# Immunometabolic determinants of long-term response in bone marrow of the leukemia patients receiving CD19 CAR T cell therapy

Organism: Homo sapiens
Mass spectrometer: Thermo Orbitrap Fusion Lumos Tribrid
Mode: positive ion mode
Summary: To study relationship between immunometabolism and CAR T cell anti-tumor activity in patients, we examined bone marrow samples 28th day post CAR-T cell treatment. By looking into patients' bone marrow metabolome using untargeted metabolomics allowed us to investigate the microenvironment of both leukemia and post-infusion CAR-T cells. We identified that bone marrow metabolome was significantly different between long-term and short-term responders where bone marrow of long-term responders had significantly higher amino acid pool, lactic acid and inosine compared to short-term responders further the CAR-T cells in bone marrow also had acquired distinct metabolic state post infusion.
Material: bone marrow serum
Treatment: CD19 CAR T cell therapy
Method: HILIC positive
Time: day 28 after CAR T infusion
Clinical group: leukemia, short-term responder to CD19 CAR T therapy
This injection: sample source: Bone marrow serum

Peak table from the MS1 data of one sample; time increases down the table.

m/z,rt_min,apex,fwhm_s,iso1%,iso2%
125.1071,7.07,1.0e6,15,-,-
116.0816,7.07,7.8e5,3,-,-
377.1660,7.07,2.2e5,19,-,-
74.0599,7.07,2.2e5,22,-,-
195.1225,7.08,1.3e6,24,-,-
99.0550,7.08,6.7e5,7,-,-
104.9920,7.08,5.1e5,7,-,-
532.2506,7.08,4.6e5,17,-,-
399.2501,7.08,3.8e5,19,-,-
221.9563,7.08,2.2e5,7,-,-
149.0958,7.08,1.9e5,16,-,-
308.2793,7.08,1.9e5,18,-,-
178.8805,7.08,1.6e5,12,-,-
151.0963,7.09,5.2e5,23,-,-
186.9950,7.09,1.6e5,8,-,-
217.1043,7.10,6.3e5,11,-,-
160.0964,7.11,2.0e6,5,8,-
205.1204,7.11,1.8e6,4,-,-
167.0309,7.11,1.2e6,5,-,-
145.0491,7.11,5.6e5,4,-,-
183.0050,7.11,5.4e5,5,-,-
138.0545,7.11,5.2e5,4,-,-
198.0523,7.11,3.2e5,5,-,-
308.1074,7.11,2.5e5,4,-,-
144.9272,7.11,2.1e5,11,-,-
324.0808,7.11,1.8e5,3,-,-
533.2539,7.11,1.8e5,16,-,-
203.7229,7.11,1.8e5,5,-,-
302.0903,7.11,1.6e5,5,-,-
144.1015,7.12,1.6e6,5,6,-
182.0784,7.12,2.6e5,4,-,-
407.2375,7.12,2.5e5,3,-,-
291.2527,7.12,2.2e5,17,-,-
104.0701,7.14,1.3e6,2,-,-
162.0132,7.14,1.8e5,2,-,-
171.1490,7.14,1.8e5,19,-,-
126.0912,7.14,1.6e5,19,-,-
204.1142,7.15,1.8e6,7,-,-
140.0017,7.15,1.5e6,14,-,-
126.1361,7.15,6.8e5,7,-,-
241.1544,7.15,4.7e5,15,-,-
252.0194,7.15,3.4e5,17,-,-
194.1173,7.15,2.8e5,14,-,-
180.9782,7.15,2.4e5,4,-,-
158.0122,7.15,2.3e5,19,-,-
176.1277,7.16,1.3e6,3,7,6
225.2071,7.16,6.0e5,14,-,-
200.9966,7.16,5.4e5,16,-,-
91.0499,7.16,4.1e5,3,-,-
96.9216,7.16,3.7e5,13,-,-
139.1228,7.16,3.4e5,16,-,-
554.9043,7.16,2.8e5,13,-,-
173.0783,7.16,1.9e5,13,-,-
202.1800,7.16,1.7e5,16,-,-
111.0551,7.16,1.7e5,6,-,-
106.0860,7.17,1.5e6,8,5,-
124.0866,7.17,6.0e5,9,-,-
233.0629,7.17,1.9e5,6,-,-
168.1128,7.17,1.6e5,5,-,-
122.0810,7.18,9.5e5,6,-,-
181.0283,7.18,8.7e5,20,-,-
537.8779,7.18,3.7e5,15,23,-
205.9819,7.18,3.3e5,10,-,-
279.0931,7.18,3.1e5,18,-,-
215.1387,7.18,2.4e5,13,-,-
162.9067,7.18,2.3e5,10,-,-
96.0554,7.18,1.7e5,6,-,-
190.0085,7.19,4.5e5,5,-,-
200.0230,7.19,3.6e5,20,-,-
83.0603,7.20,1.3e6,4,5,-
125.1297,7.20,3.2e5,3,-,-
130.0861,7.21,4.9e5,5,-,-
74.0236,7.21,3.3e5,4,-,-
210.9927,7.21,2.1e5,17,-,-
113.0839,7.21,1.7e5,3,-,-
148.0967,7.21,2.0e6,5,6,-
81.0446,7.21,3.9e5,28,-,-
126.1409,7.22,1.5e6,2,-,-
279.0385,7.22,5.5e5,7,-,-
242.0773,7.22,5.0e5,4,-,-
295.0957,7.22,2.5e5,3,-,-
162.0760,7.22,2.2e5,5,-,-
363.0895,7.22,2.0e5,5,-,-
218.0924,7.22,2.0e5,5,-,-
126.1461,7.22,1.9e5,2,-,-
224.1044,7.22,1.8e5,3,-,-
140.0018,7.23,1.4e6,2,-,-
196.0231,7.23,1.4e6,3,-,-
186.1124,7.23,5.7e5,5,-,-
221.0245,7.23,3.7e5,7,-,-
127.1334,7.23,3.6e5,4,-,-
115.0614,7.23,3.3e5,4,-,-
307.1854,7.23,2.4e5,3,-,-
306.1998,7.23,2.0e5,2,-,-
294.1334,7.23,1.9e5,19,-,-
228.1958,7.23,1.8e5,20,-,-
279.9744,7.23,1.7e5,2,-,-
79.1247,7.24,1.1e6,3,-,-
360.1125,7.24,6.4e5,3,-,-
205.0679,7.24,2.7e5,7,-,-
